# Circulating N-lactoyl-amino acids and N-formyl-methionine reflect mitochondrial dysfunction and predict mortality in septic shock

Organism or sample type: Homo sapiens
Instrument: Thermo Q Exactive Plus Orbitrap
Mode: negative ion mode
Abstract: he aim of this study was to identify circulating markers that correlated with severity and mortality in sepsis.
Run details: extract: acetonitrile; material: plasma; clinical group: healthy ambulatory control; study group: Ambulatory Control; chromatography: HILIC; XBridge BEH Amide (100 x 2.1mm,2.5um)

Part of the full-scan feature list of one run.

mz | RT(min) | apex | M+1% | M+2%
176.072 | 1.48 | 1.1e5 | - | -
225.077 | 1.48 | 1.1e5 | - | -
359.187 | 1.48 | 1.1e5 | - | -
187.051 | 1.48 | 1.0e5 | - | -
177.129 | 1.48 | 8.4e4 | - | -
74.025 | 1.48 | 7.7e4 | - | -
181.992 | 1.50 | 3.7e5 | - | -
205.124 | 1.50 | 3.4e5 | - | -
149.134 | 1.50 | 2.9e5 | - | -
257.046 | 1.50 | 2.0e5 | - | -
852.613 | 1.50 | 2.0e5 | 59 | -
265.181 | 1.50 | 1.8e5 | - | -
291.197 | 1.50 | 1.7e5 | - | -
577.484 | 1.50 | 1.5e5 | 46 | -
227.166 | 1.50 | 1.4e5 | - | -
847.560 | 1.50 | 1.2e5 | - | -
287.223 | 1.50 | 1.1e5 | - | -
338.270 | 1.50 | 1.1e5 | - | -
549.453 | 1.50 | 9.1e4 | - | -
279.088 | 1.50 | 8.8e4 | - | -
203.035 | 1.50 | 7.7e4 | - | -
233.082 | 1.50 | 7.7e4 | - | -
96.515 | 1.50 | 5.2e4 | - | -
243.197 | 1.51 | 7.4e5 | 14 | -
838.561 | 1.51 | 6.6e5 | 51 | -
573.453 | 1.51 | 5.0e5 | 41 | -
823.561 | 1.51 | 4.5e5 | - | -
575.469 | 1.51 | 3.4e5 | 40 | -
309.171 | 1.51 | 3.2e5 | 14 | -
159.118 | 1.51 | 3.1e5 | - | -
196.025 | 1.51 | 2.9e5 | - | -
209.118 | 1.51 | 2.8e5 | - | -
220.147 | 1.51 | 2.4e5 | - | -
102.064 | 1.51 | 2.4e5 | - | -
93.035 | 1.51 | 1.9e5 | - | -
331.192 | 1.51 | 1.8e5 | - | -
229.181 | 1.51 | 1.8e5 | - | -
237.077 | 1.51 | 1.8e5 | - | -
826.597 | 1.51 | 1.6e5 | - | -
851.595 | 1.51 | 1.6e5 | - | -
473.364 | 1.51 | 1.4e5 | - | -
242.140 | 1.51 | 1.2e5 | - | -
156.013 | 1.51 | 1.2e5 | - | -
849.577 | 1.51 | 1.0e5 | - | -
312.255 | 1.51 | 1.0e5 | - | -
571.437 | 1.51 | 9.2e4 | - | -
93.512 | 1.51 | 9.0e4 | - | -
140.035 | 1.51 | 8.6e4 | - | -
854.587 | 1.51 | 8.5e4 | - | -
404.208 | 1.51 | 8.4e4 | - | -
446.219 | 1.51 | 7.1e4 | - | -
821.544 | 1.51 | 6.2e4 | - | -
826.561 | 1.51 | 5.5e4 | - | -
231.066 | 1.51 | 5.2e4 | - | -
234.125 | 1.51 | 5.0e4 | - | -
165.128 | 1.51 | 4.9e4 | - | -
595.495 | 1.53 | 6.9e5 | 41 | 10
774.544 | 1.53 | 4.9e5 | 51 | -
790.538 | 1.53 | 4.4e5 | 54 | -
772.529 | 1.53 | 4.1e5 | 54 | -
591.464 | 1.53 | 4.0e5 | 42 | -
445.333 | 1.53 | 3.8e5 | 31 | -
165.067 | 1.53 | 3.3e5 | - | -
162.020 | 1.53 | 2.6e5 | - | -
776.559 | 1.53 | 2.3e5 | 48 | -
191.108 | 1.53 | 2.0e5 | - | -
173.072 | 1.53 | 1.9e5 | - | -
827.596 | 1.53 | 1.8e5 | - | -
825.579 | 1.53 | 1.8e5 | - | -
589.448 | 1.53 | 1.4e5 | 40 | -
135.056 | 1.53 | 1.2e5 | - | -
519.406 | 1.53 | 1.1e5 | - | -
447.349 | 1.53 | 9.1e4 | - | -
368.281 | 1.53 | 8.1e4 | - | -
545.422 | 1.53 | 7.9e4 | - | -
207.103 | 1.53 | 7.0e4 | - | -
229.087 | 1.53 | 6.9e4 | - | -
521.422 | 1.53 | 6.1e4 | - | -
195.114 | 1.53 | 5.1e4 | - | -
385.169 | 1.55 | 5.0e5 | 21 | -
814.561 | 1.55 | 3.3e5 | 48 | -
284.224 | 1.55 | 3.3e5 | - | -
726.545 | 1.55 | 2.8e5 | - | -
90.734 | 1.55 | 2.6e5 | - | -
720.498 | 1.55 | 2.1e5 | - | -
342.265 | 1.55 | 1.8e5 | - | -
517.390 | 1.55 | 1.4e5 | - | -
412.286 | 1.55 | 1.4e5 | - | -
347.260 | 1.55 | 1.2e5 | - | -
736.529 | 1.55 | 1.2e5 | - | -
147.118 | 1.55 | 1.2e5 | - | -
214.088 | 1.55 | 1.1e5 | - | -
90.845 | 1.55 | 1.1e5 | - | -
778.574 | 1.55 | 1.0e5 | - | -
257.213 | 1.55 | 9.4e4 | - | -
181.124 | 1.55 | 8.5e4 | - | -
830.591 | 1.55 | 8.2e4 | - | -
443.317 | 1.55 | 7.2e4 | - | -
203.072 | 1.55 | 6.9e4 | - | -
425.255 | 1.55 | 5.3e4 | - | -
197.049 | 1.55 | 5.3e4 | - | -
93.849 | 1.55 | 4.8e4 | - | -
125.024 | 1.55 | 4.6e4 | - | -
799.561 | 1.57 | 7.3e5 | 48 | 26
223.061 | 1.57 | 5.0e5 | - | -
742.540 | 1.57 | 4.9e5 | 44 | -
225.125 | 1.57 | 3.1e5 | - | -
128.035 | 1.57 | 3.0e5 | - | -
219.066 | 1.57 | 1.9e5 | - | -
171.012 | 1.57 | 1.6e5 | - | -
279.614 | 1.57 | 1.5e5 | - | -
181.051 | 1.57 | 1.4e5 | - | -
802.560 | 1.57 | 1.4e5 | 53 | -
152.986 | 1.57 | 1.0e5 | - | -
467.374 | 1.57 | 9.6e4 | - | -
539.433 | 1.57 | 8.4e4 | - | -
831.596 | 1.57 | 7.1e4 | - | -
567.464 | 1.57 | 6.8e4 | - | -
335.223 | 1.57 | 6.6e4 | - | -
489.359 | 1.57 | 6.6e4 | - | -
493.390 | 1.57 | 6.6e4 | - | -
463.344 | 1.57 | 6.5e4 | - | -
565.448 | 1.57 | 6.3e4 | - | -
90.010 | 1.57 | 5.5e4 | - | -
99.009 | 1.57 | 5.1e4 | - | -
579.226 | 1.57 | 3.6e4 | - | -
246.075 | 1.59 | 4.6e5 | 27 | -
537.416 | 1.59 | 2.9e5 | 36 | -
155.108 | 1.59 | 2.8e5 | - | -
333.208 | 1.59 | 2.6e5 | 28 | -
227.997 | 1.59 | 1.9e5 | - | -
195.078 | 1.59 | 1.6e5 | - | -
313.239 | 1.59 | 1.6e5 | - | -
211.025 | 1.59 | 1.4e5 | - | -
203.997 | 1.59 | 1.3e5 | - | -
126.020 | 1.59 | 1.3e5 | - | -
315.254 | 1.59 | 1.3e5 | - | -
108.022 | 1.59 | 1.2e5 | - | -
387.185 | 1.59 | 1.1e5 | - | -
790.563 | 1.59 | 1.1e5 | - | -
195.103 | 1.59 | 9.9e4 | - | -
788.550 | 1.59 | 8.7e4 | - | -
249.113 | 1.59 | 8.5e4 | - | -
217.062 | 1.59 | 7.5e4 | - | -
828.602 | 1.59 | 7.3e4 | - | -
535.401 | 1.59 | 7.1e4 | - | -
179.071 | 1.59 | 6.6e4 | - | -
433.333 | 1.59 | 6.6e4 | - | -
465.359 | 1.59 | 5.4e4 | - | -
183.103 | 1.61 | 6.9e5 | 13 | -
151.040 | 1.61 | 6.8e5 | - | -
163.040 | 1.61 | 6.3e5 | - | -
211.134 | 1.61 | 6.3e5 | - | -
98.025 | 1.61 | 5.8e5 | - | -
121.102 | 1.61 | 4.5e5 | - | -
509.289 | 1.61 | 4.1e5 | - | -
221.082 | 1.61 | 4.0e5 | - | -
253.145 | 1.61 | 3.4e5 | - | -
857.519 | 1.61 | 3.4e5 | 49 | -
200.072 | 1.61 | 3.3e5 | - | -
311.223 | 1.61 | 2.9e5 | - | -
507.273 | 1.61 | 2.8e5 | - | -
861.550 | 1.61 | 2.8e5 | 48 | -
205.051 | 1.61 | 2.1e5 | - | -
199.134 | 1.61 | 2.0e5 | - | -
189.096 | 1.61 | 1.9e5 | - | -
82.954 | 1.61 | 1.7e5 | - | -
327.218 | 1.61 | 1.7e5 | - | -
181.087 | 1.61 | 1.6e5 | - | -
883.534 | 1.61 | 1.4e5 | - | -
225.041 | 1.61 | 1.2e5 | - | -
127.052 | 1.61 | 1.1e5 | - | -
111.082 | 1.61 | 8.9e4 | - | -
97.066 | 1.61 | 8.9e4 | - | -
251.129 | 1.61 | 8.5e4 | - | -
219.078 | 1.61 | 7.3e4 | - | -
84.951 | 1.61 | 6.5e4 | - | -
207.030 | 1.61 | 6.4e4 | - | -
267.091 | 1.61 | 5.5e4 | - | -
204.067 | 1.61 | 5.4e4 | - | -
168.067 | 1.61 | 5.0e4 | - | -
134.865 | 1.61 | 4.7e4 | - | -
487.343 | 1.61 | 4.5e4 | - | -
205.087 | 1.61 | 4.3e4 | - | -
194.082 | 1.61 | 4.2e4 | - | -
166.051 | 1.61 | 4.0e4 | - | -
761.582 | 1.63 | 5.4e5 | 47 | -
202.051 | 1.63 | 5.1e5 | - | -
151.051 | 1.63 | 5.0e5 | - | -
85.005 | 1.63 | 4.8e5 | - | -
759.566 | 1.63 | 3.9e5 | 58 | -
385.239 | 1.63 | 2.3e5 | 25 | -
733.551 | 1.63 | 1.4e5 | - | -
138.056 | 1.63 | 1.4e5 | - | -
787.597 | 1.63 | 1.3e5 | - | -
498.290 | 1.63 | 1.1e5 | - | -
439.374 | 1.63 | 9.1e4 | - | -
744.567 | 1.63 | 9.0e4 | - | -
234.077 | 1.63 | 8.8e4 | - | -
149.024 | 1.63 | 8.0e4 | - | -
189.056 | 1.63 | 6.2e4 | - | -
85.030 | 1.65 | 3.0e5 | - | -
263.129 | 1.65 | 2.5e5 | - | -
197.082 | 1.65 | 1.9e5 | - | -
127.015 | 1.65 | 1.3e5 | - | -
207.066 | 1.65 | 1.2e5 | - | -
886.617 | 1.65 | 7.2e4 | - | -
208.976 | 1.65 | 3.4e4 | - | -
211.059 | 1.67 | 4.2e5 | - | -
129.106 | 1.67 | 3.1e5 | - | -
538.352 | 1.67 | 2.7e5 | 33 | -
281.101 | 1.67 | 1.6e5 | - | -
222.114 | 1.67 | 1.3e5 | - | -
161.024 | 1.67 | 1.2e5 | - | -
464.314 | 1.67 | 1.1e5 | - | -
126.997 | 1.67 | 8.1e4 | - | -
247.083 | 1.67 | 7.4e4 | - | -
178.051 | 1.67 | 6.5e4 | - | -
85.066 | 1.67 | 6.3e4 | - | -
389.270 | 1.67 | 5.9e4 | - | -
110.976 | 1.67 | 3.2e4 | - | -
129.061 | 1.69 | 7.1e5 | - | -
626.347 | 1.69 | 6.6e5 | 32 | -
652.420 | 1.69 | 3.5e5 | 46 | -
113.036 | 1.69 | 3.3e5 | - | -
129.092 | 1.69 | 3.3e5 | 15 | -
628.363 | 1.69 | 2.7e5 | 33 | -
177.041 | 1.69 | 2.5e5 | - | -
650.404 | 1.69 | 2.4e5 | 32 | -
585.354 | 1.69 | 2.4e5 | - | -
584.358 | 1.69 | 2.4e5 | - | -
508.340 | 1.69 | 2.3e5 | 20 | -
129.049 | 1.69 | 2.2e5 | - | -
173.118 | 1.69 | 1.9e5 | - | -
209.082 | 1.69 | 1.6e5 | - | -
672.389 | 1.69 | 1.4e5 | - | -
605.324 | 1.69 | 1.1e5 | - | -
609.331 | 1.69 | 9.6e4 | - | -
630.378 | 1.69 | 8.5e4 | - | -
448.235 | 1.69 | 7.8e4 | - | -
487.328 | 1.69 | 7.1e4 | - | -
122.025 | 1.69 | 6.5e4 | - | -
481.282 | 1.69 | 6.0e4 | - | -
253.135 | 1.69 | 5.7e4 | - | -
297.125 | 1.69 | 3.5e4 | - | -
568.362 | 1.71 | 7.2e5 | 30 | 7
585.332 | 1.71 | 5.9e5 | 31 | -
254.623 | 1.71 | 5.2e5 | 40 | -
600.331 | 1.71 | 4.4e5 | 33 | -
436.284 | 1.71 | 2.1e5 | - | -
528.309 | 1.71 | 2.0e5 | - | -
587.347 | 1.71 | 1.9e5 | 20 | -
506.325 | 1.71 | 1.8e5 | - | -
397.223 | 1.71 | 1.5e5 | - | -
551.348 | 1.71 | 8.5e4 | - | -
462.299 | 1.71 | 6.6e4 | - | -
112.052 | 1.71 | 5.1e4 | - | -
387.255 | 1.71 | 4.9e4 | - | -
843.660 | 1.71 | 4.7e4 | - | -
132.900 | 1.71 | 3.6e4 | - | -
449.255 | 1.73 | 5.2e5 | 28 | -
526.295 | 1.73 | 3.0e5 | 32 | -
504.309 | 1.73 | 2.9e5 | 23 | -
648.389 | 1.73 | 2.7e5 | 43 | -
564.331 | 1.73 | 1.4e5 | - | -
512.250 | 1.73 | 1.3e5 | - | -
566.385 | 1.73 | 1.1e5 | - | -
566.347 | 1.73 | 1.1e5 | 37 | -
78.959 | 1.73 | 9.6e4 | - | -
300.200 | 1.73 | 8.4e4 | - | -
138.589 | 1.73 | 6.2e4 | - | -
435.252 | 1.73 | 6.1e4 | - | -
110.958 | 1.73 | 5.8e4 | - | -
556.326 | 1.75 | 6.7e5 | - | -
557.322 | 1.75 | 6.5e5 | 28 | -
540.331 | 1.75 | 6.3e5 | 30 | -
255.631 | 1.75 | 2.7e5 | 41 | -
576.331 | 1.75 | 2.7e5 | 32 | -
581.322 | 1.75 | 2.3e5 | 25 | -
502.296 | 1.75 | 2.1e5 | 39 | -
409.236 | 1.75 | 1.2e5 | - | -
128.072 | 1.75 | 7.4e4 | - | -
674.390 | 1.75 | 6.5e4 | - | -
636.350 | 1.75 | 5.6e4 | - | -
171.020 | 1.75 | 4.2e4 | - | -
555.313 | 1.75 | 4.0e4 | - | -
328.162 | 1.75 | 3.9e4 | - | -
481.887 | 1.75 | 3.1e4 | - | -
552.331 | 1.77 | 7.4e5 | 30 | -
143.108 | 1.77 | 6.4e5 | - | -
478.295 | 1.77 | 6.1e5 | 27 | -
540.366 | 1.77 | 1.5e5 | 25 | -
129.064 | 1.77 | 1.0e5 | - | -
161.914 | 1.77 | 5.5e4 | - | -
523.315 | 1.77 | 5.3e4 | - | -
191.056 | 1.77 | 5.0e4 | - | -
77.015 | 1.77 | 4.2e4 | - | -
129.060 | 1.79 | 4.9e5 | - | -
129.104 | 1.79 | 4.1e5 | - | -
123.045 | 1.79 | 1.8e5 | - | -
498.263 | 1.79 | 1.4e5 | 22 | -
535.315 | 1.79 | 1.3e5 | - | -
129.077 | 1.79 | 6.4e4 | - | -
263.023 | 1.79 | 6.3e4 | - | -
227.033 | 1.79 | 4.8e4 | - | -
295.808 | 1.79 | 4.8e4 | - | -
146.966 | 1.81 | 7.3e5 | - | -
281.101 | 1.81 | 1.4e5 | - | -
83.014 | 1.81 | 1.3e5 | - | -
214.033 | 1.81 | 9.0e4 | - | -
509.301 | 1.81 | 7.6e4 | - | -
135.895 | 1.81 | 6.7e4 | - | -
744.566 | 1.81 | 4.8e4 | - | -
152.072 | 1.81 | 4.2e4 | - | -
386.243 | 1.81 | 3.8e4 | - | -
118.005 | 1.81 | 3.6e4 | - | -
185.155 | 1.81 | 3.5e4 | - | -
223.098 | 1.81 | 3.1e4 | - | -
162.940 | 1.81 | 3.1e4 | - | -
118.030 | 1.81 | 3.0e4 | - | -
452.279 | 1.83 | 7.1e5 | 26 | -
134.895 | 1.83 | 5.8e5 | - | -
526.315 | 1.83 | 4.6e5 | 31 | -
394.056 | 1.83 | 3.4e5 | 17 | -
885.550 | 1.83 | 2.5e5 | 52 | 22
180.055 | 1.83 | 2.0e5 | - | -
136.891 | 1.83 | 1.6e5 | - | -
200.093 | 1.83 | 1.0e5 | - | -
733.550 | 1.83 | 7.0e4 | - | -
169.048 | 1.83 | 5.7e4 | - | -
857.518 | 1.83 | 5.4e4 | - | -
169.018 | 1.83 | 5.3e4 | - | -
871.690 | 1.83 | 3.4e4 | - | -
194.044 | 1.83 | 3.2e4 | - | -
153.019 | 1.85 | 1.5e5 | - | -
164.036 | 1.85 | 1.5e5 | - | -
216.078 | 1.85 | 9.9e4 | - | -
222.114 | 1.85 | 9.7e4 | - | -
274.080 | 1.85 | 9.3e4 | - | -
474.263 | 1.85 | 5.9e4 | - | -
498.290 | 1.85 | 5.3e4 | - | -
130.028 | 1.85 | 4.6e4 | - | -
461.124 | 1.85 | 4.5e4 | - | -
156.103 | 1.85 | 4.2e4 | - | -
261.061 | 1.85 | 4.1e4 | - | -
113.097 | 1.85 | 3.3e4 | - | -
861.550 | 1.85 | 3.2e4 | - | -
239.129 | 1.85 | 3.1e4 | - | -
117.030 | 1.87 | 4.1e5 | - | -
174.056 | 1.87 | 1.1e5 | - | -
268.998 | 1.87 | 5.7e4 | - | -
167.046 | 1.87 | 5.4e4 | - | -
122.036 | 1.87 | 4.6e4 | - | -
249.113 | 1.87 | 4.2e4 | - | -
369.034 | 1.87 | 3.6e4 | - | -
130.066 | 1.89 | 5.8e5 | 10 | -
133.992 | 1.89 | 1.2e5 | - | -
367.037 | 1.89 | 1.1e5 | - | -
175.985 | 1.89 | 6.4e4 | - | -
133.051 | 1.89 | 4.7e4 | - | -
267.085 | 1.89 | 4.4e4 | - | -
94.995 | 1.89 | 4.4e4 | - | -
197.118 | 1.89 | 4.2e4 | - | -
166.015 | 1.89 | 3.6e4 | - | -
283.109 | 1.91 | 5.9e5 | 16 | -
188.072 | 1.91 | 3.1e5 | - | -
331.061 | 1.91 | 2.0e5 | - | -
213.017 | 1.91 | 6.7e4 | - | -
199.018 | 1.91 | 6.0e4 | - | -
193.087 | 1.91 | 4.4e4 | - | -
179.071 | 1.91 | 4.2e4 | - | -
202.996 | 1.91 | 3.4e4 | - | -
481.281 | 1.91 | 3.3e4 | - | -
149.061 | 1.93 | 3.5e5 | 9 | -
222.992 | 1.93 | 1.8e5 | - | -
145.087 | 1.93 | 1.5e5 | - | -
171.103 | 1.93 | 1.3e5 | - | -
538.352 | 1.93 | 5.4e4 | - | -
253.069 | 1.93 | 3.4e4 | - | -
162.020 | 1.93 | 3.4e4 | - | -
134.865 | 1.93 | 3.3e4 | - | -
181.995 | 1.93 | 3.2e4 | - | -
116.072 | 1.93 | 3.2e4 | - | -
445.296 | 1.93 | 3.2e4 | - | -
581.240 | 1.93 | 3.1e4 | - | -
99.020 | 1.95 | 1.4e5 | - | -
584.357 | 1.95 | 1.1e5 | - | -
183.066 | 1.95 | 1.1e5 | - | -
172.088 | 1.95 | 8.2e4 | - | -
160.040 | 1.95 | 7.9e4 | - | -
160.106 | 1.95 | 6.8e4 | - | -
464.315 | 1.95 | 4.3e4 | - | -
126.020 | 1.95 | 3.6e4 | - | -
215.015 | 1.95 | 3.5e4 | - | -
83.037 | 1.95 | 3.5e4 | - | -
391.286 | 1.97 | 2.7e5 | 28 | -
171.056 | 1.97 | 1.2e5 | - | -
227.129 | 1.97 | 9.0e4 | - | -
155.033 | 1.97 | 5.2e4 | - | -
604.326 | 1.97 | 5.0e4 | - | -
